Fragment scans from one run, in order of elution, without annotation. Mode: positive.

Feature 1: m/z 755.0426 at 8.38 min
VERY STRONG (50-100%): 755.039 | STRONG (15-50%): 505.340,679.469,117.092,563.377,737.507,244.169,215.143,447.290,175.135,746.536,747.034,753.510,302.209,184.892,99.080,389.278,621.422,661.450,331.217,273.191,389.259,619.399,747.531 | MEDIUM (4-15%): 448.298,81.031,719.487,449.298,157.128

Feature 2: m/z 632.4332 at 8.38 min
VERY STRONG (50-100%): 632.431 | STRONG (15-50%): 226.953 | MEDIUM (4-15%): 206.137,629.430,630.468,158.966,90.977,629.953,157.123,629.099,610.033,432.835,476.494,185.085,458.790,131.022,603.889,153.092,325.213,430.901 | WEAK (0-4%): 200.106,625.933,630.423,235.168,362.936,385.160

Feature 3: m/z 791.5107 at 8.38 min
VERY STRONG (50-100%): 757.520,758.023 | STRONG (15-50%): 758.522 | MEDIUM (4-15%): 226.954,756.510,789.491,789.568,759.516,216.925,787.559,758.418,757.020,759.021,640.795,757.909,789.442,365.131,757.447,757.376,430.912,788.546,567.326,243.932,518.986,577.344,628.770,745.716,320.875,335.231 | WEAK (0-4%): 169.181,788.877,213.096,427.948,763.513,689.444,266.833

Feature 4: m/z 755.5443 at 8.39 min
VERY STRONG (50-100%): 755.544 | STRONG (15-50%): 505.334,679.459,447.296,117.091,175.137,389.248,754.042,621.414,746.534,233.177,186.123,273.189,753.492,302.208,244.172 | MEDIUM (4-15%): 503.320,87.045,331.217,445.274,563.372,737.484,390.263,215.144,226.949,313.196,139.074,747.552,99.078

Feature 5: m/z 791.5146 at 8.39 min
VERY STRONG (50-100%): 757.524,758.022 | STRONG (15-50%): 758.523,759.036 | MEDIUM (4-15%): 789.491,788.550,787.536,759.534,788.493,337.096,758.440,367.207,756.509,757.003,226.949,320.858,184.080,389.243,725.997,158.969,244.174,505.864,620.495,748.878,184.883,791.510,744.857 | WEAK (0-4%): 215.123,307.233,309.289,538.247,787.600,133.085,454.836,725.402,242.850

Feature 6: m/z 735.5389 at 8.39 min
VERY STRONG (50-100%): 733.541,570.465,204.150 | STRONG (15-50%): 115.073,571.476,175.133,117.092,226.954,157.121,184.890,166.127,698.936,262.200,101.098,456.205,215.163,699.950,347.789 | MEDIUM (4-15%): 81.029,186.126,430.922,699.458,137.109,539.355,441.967,108.084,398.293,552.467,233.175,447.309,705.479,710.450,712.807,732.986,120.989,733.466

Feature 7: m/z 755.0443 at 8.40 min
VERY STRONG (50-100%): 755.039 | STRONG (15-50%): 117.092,273.185,447.299,753.484,505.343,747.031,186.123,737.507 | MEDIUM (4-15%): 302.210,365.132,331.221,621.421,175.133,679.451,680.462,746.513,389.258,244.169,751.520,563.375,197.119,115.076,215.144,360.249,753.527,81.030,233.177,387.232,592.920,445.281,87.045

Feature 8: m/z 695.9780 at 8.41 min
VERY STRONG (50-100%): 695.969,87.045 | STRONG (15-50%): 675.951,675.449,693.485,692.470,693.518,420.891,693.432,557.873,341.196,284.162,693.985,676.449,226.951,342.205,313.194,692.512,175.135,573.371 | MEDIUM (4-15%): 255.170,649.954,280.253,694.368,212.062,365.034

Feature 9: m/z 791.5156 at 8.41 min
VERY STRONG (50-100%): 757.519,758.023 | STRONG (15-50%): 758.529,759.036 | MEDIUM (4-15%): 226.952,756.511,789.494,757.015,789.449,788.896,789.593,748.506,747.486,352.896,791.520,745.516 | WEAK (0-4%): 787.592,787.556,388.840,723.488,769.021,447.277,337.103,331.222,788.525,265.150,787.975,622.428

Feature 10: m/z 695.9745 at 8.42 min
VERY STRONG (50-100%): 695.970,87.045 | STRONG (15-50%): 226.953,200.122,229.144,675.454,420.890,693.112,422.887,693.461,81.032,675.945 | MEDIUM (4-15%): 693.509,216.922,337.100,258.161,502.316,676.437,536.374,215.142,203.138,353.066,353.100,678.968,569.127

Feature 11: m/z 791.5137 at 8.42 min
VERY STRONG (50-100%): 757.518,758.020 | STRONG (15-50%): 758.526,757.015,226.953,756.530,759.024 | MEDIUM (4-15%): 756.492,757.863,749.020,184.073,747.490,758.466,450.955,750.529,200.956,87.043,720.499,787.520,789.586,745.175,375.280,562.374,263.243,380.833,337.105,788.064,789.484,787.583,155.095,655.464,134.999,159.137,210.070,531.012,719.968

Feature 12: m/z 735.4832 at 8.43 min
VERY STRONG (50-100%): 735.487 | STRONG (15-50%): 698.457,698.952,117.090,733.496,233.179,337.110,226.951,699.957,371.237 | MEDIUM (4-15%): 496.327,421.232,505.355,200.947,679.470,689.444,132.985,184.894,733.574,101.096,325.221,287.150,573.886,267.174,363.217,675.459,222.092,699.459,123.115,176.144,570.475,218.922,313.202,696.495,524.340,732.123

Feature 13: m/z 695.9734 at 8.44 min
VERY STRONG (50-100%): 675.455,695.972,87.044,226.946,203.133 | STRONG (15-50%): 200.954,692.753,693.984,693.458,88.047,352.801,601.404,653.076,693.118,693.504,239.157,253.822,675.952,587.420,122.851,457.728,681.497,663.769,260.166,401.221,665.427

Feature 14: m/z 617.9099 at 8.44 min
VERY STRONG (50-100%): 617.909 | MEDIUM (4-15%): 615.470,573.373,616.405,614.920,615.380,615.585,133.082,582.365,199.090,285.004,216.919,448.963,615.226,337.109,601.389,614.460,90.982,614.416,615.560,201.066,101.069,157.114,602.908,255.156,262.022,224.937,244.848,547.338,220.135,525.355,594.901

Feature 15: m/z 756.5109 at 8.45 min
VERY STRONG (50-100%): 756.512 | MEDIUM (4-15%): 754.026,754.535 | WEAK (0-4%): 101.096,505.329,244.163,621.419,117.093,447.302,445.233,115.073,273.176,737.498,429.281,81.032,217.082,226.953,176.138,448.297,561.355,563.372,185.120,680.455,387.232,503.308,349.199,517.400,750.156

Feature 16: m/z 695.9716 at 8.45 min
VERY STRONG (50-100%): 695.975,87.044 | STRONG (15-50%): 430.908,675.453,693.513,676.452,226.950,258.155,675.944,623.440,252.876,693.434,457.283,692.469,229.137,327.144,395.383,556.861,652.444,284.815,691.444 | MEDIUM (4-15%): 620.753,692.402,655.942,694.441,572.799,593.469,646.922,693.375,678.114,693.218

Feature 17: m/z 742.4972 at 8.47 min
VERY STRONG (50-100%): 742.497 | MEDIUM (4-15%): 719.496,740.035,719.986,226.951,186.119,447.287,387.240,117.090,157.124,81.034,273.172,389.246 | WEAK (0-4%): 214.131,184.887,561.373,739.500,740.504,291.182,738.976,371.237,87.043,738.503,698.977,383.293

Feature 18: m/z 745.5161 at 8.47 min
VERY STRONG (50-100%): 742.497,743.000 | STRONG (15-50%): 745.519,743.500,744.004 | MEDIUM (4-15%): 742.872,226.951,233.169,175.132,243.166,273.182,185.113,244.165,719.990,737.498,389.248,302.205,679.461,445.277,387.232,737.531,505.330,447.293,584.403,81.029,561.364,101.095,563.375,272.177,621.418 | WEAK (0-4%): 690.485,157.104,184.883,215.137,325.216,159.136

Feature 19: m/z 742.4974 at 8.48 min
VERY STRONG (50-100%): 742.500 | MEDIUM (4-15%): 740.022,226.954,740.514,719.500,233.173,81.031,186.122,720.001,244.164,739.479,117.091 | WEAK (0-4%): 185.116,720.501,115.075,430.921,157.127,690.970,175.133,445.276,505.338,563.382,214.136,388.263,243.158,401.772,337.109,739.525,273.184,738.773

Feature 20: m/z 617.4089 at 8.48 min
VERY STRONG (50-100%): 617.409 | MEDIUM (4-15%): 615.475,293.706,615.578,157.121,158.963 | WEAK (0-4%): 225.121,273.210,216.169,411.772,272.186,546.113,594.403,206.142,388.875,135.116,157.089,175.001,287.144,515.316,573.360,200.123,273.178,286.845,323.232,548.711,582.832,615.905,243.120,480.305,614.395

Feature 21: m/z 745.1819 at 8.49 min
VERY STRONG (50-100%): 742.497,742.998 | STRONG (15-50%): 743.502,745.182 | MEDIUM (4-15%): 719.490,719.993,226.950 | WEAK (0-4%): 743.203

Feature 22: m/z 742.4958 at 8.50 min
VERY STRONG (50-100%): 742.496 | MEDIUM (4-15%): 740.016,719.491,719.991,740.518 | WEAK (0-4%): 690.473,229.141,99.084,739.539,87.046,184.894,226.954,313.199,447.292,389.256,466.304,157.122,101.096,738.519,739.021,115.074,445.296,661.411,621.437,235.135,643.444,739.491

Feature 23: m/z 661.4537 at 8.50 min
VERY STRONG (50-100%): 661.453 | MEDIUM (4-15%): 233.079,184.890,659.482,226.959,640.429,144.079,391.250,226.076,128.953,233.177,243.945,658.846,292.223,374.232,484.937,617.407,322.218,252.871,639.745 | WEAK (0-4%): 157.099,354.914,386.855,81.029,181.080,90.983,420.771,659.428,235.160,366.913,421.349,469.380,659.544

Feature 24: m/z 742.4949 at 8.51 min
VERY STRONG (50-100%): 742.495 | MEDIUM (4-15%): 719.488,740.520,719.996 | WEAK (0-4%): 200.129,99.078,740.027,739.573,117.090,720.997,690.987,690.473,158.963,175.135,226.947,731.506,505.330,87.046,337.101,720.480,313.994,271.154,157.129,682.043,357.216,497.832,503.316,583.394,679.461,345.231,391.444,305.869,640.916

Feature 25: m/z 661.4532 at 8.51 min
VERY STRONG (50-100%): 661.450 | MEDIUM (4-15%): 659.482,157.124,234.074 | WEAK (0-4%): 659.412,233.075,658.109,456.830,252.872,659.011,226.945,320.860,337.108,87.042,99.080,235.147,658.961,117.092,203.142,268.870,524.830,607.959,658.479,81.033,264.177,598.701,420.891,638.221,507.289

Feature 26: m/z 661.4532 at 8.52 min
VERY STRONG (50-100%): 661.452 | MEDIUM (4-15%): 206.138,253.880,252.874,658.445 | WEAK (0-4%): 218.919,157.121,215.160,233.077,294.939,524.823,659.465,542.921,640.449,659.908,658.969,184.890,264.176,477.317,645.633,657.413,491.890,551.706,185.890,190.163,200.125,235.162,355.256,90.978,194.174,220.094,226.965,224.906,659.396,229.141,320.683

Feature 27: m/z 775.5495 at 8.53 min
VERY STRONG (50-100%): 117.091,175.131,215.146,273.186,244.171,447.290,186.123 | STRONG (15-50%): 233.176,505.335,743.003,742.501,251.193,302.205,99.078,389.249,360.250,771.978,313.199,743.492,771.454,564.378,737.518,661.444,81.031,476.331,365.132,679.476 | MEDIUM (4-15%): 159.135,234.173,772.534,524.346,226.938,430.916,677.455,720.522,621.419

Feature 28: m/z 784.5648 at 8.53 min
VERY STRONG (50-100%): 784.563,117.089 | STRONG (15-50%): 563.373,244.167,389.255,750.580,273.191,737.503,447.289,430.285,679.458,588.543,186.126,429.276,781.587,505.333,278.245,175.135,243.212,360.255,545.363,81.033 | MEDIUM (4-15%): 331.724,158.967,603.404,622.420,313.196,320.866,621.397

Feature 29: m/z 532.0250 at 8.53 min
VERY STRONG (50-100%): 532.024 | MEDIUM (4-15%): 226.950,529.373,228.821,530.339,530.365,157.103,217.109,184.893,76.072 | WEAK (0-4%): 294.933,186.116,226.921,497.840,164.918,208.103,268.782,285.244,337.106,467.075,529.819,216.973,143.108,147.008,175.128,191.066,441.247,120.965,200.959,349.413

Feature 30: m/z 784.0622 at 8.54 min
VERY STRONG (50-100%): 784.063 | STRONG (15-50%): 389.252,117.090,737.489,447.295,563.376,175.131,621.422,226.954,781.581,331.732,738.503 | MEDIUM (4-15%): 186.125,197.115,506.344,101.097,157.125,233.172,291.215,337.107,390.252,184.890,244.167,781.517,782.083,679.453

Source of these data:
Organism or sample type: Homo sapiens
Instrument: maXis
This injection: material: feces
Dataset: Danone fermentation study
Repository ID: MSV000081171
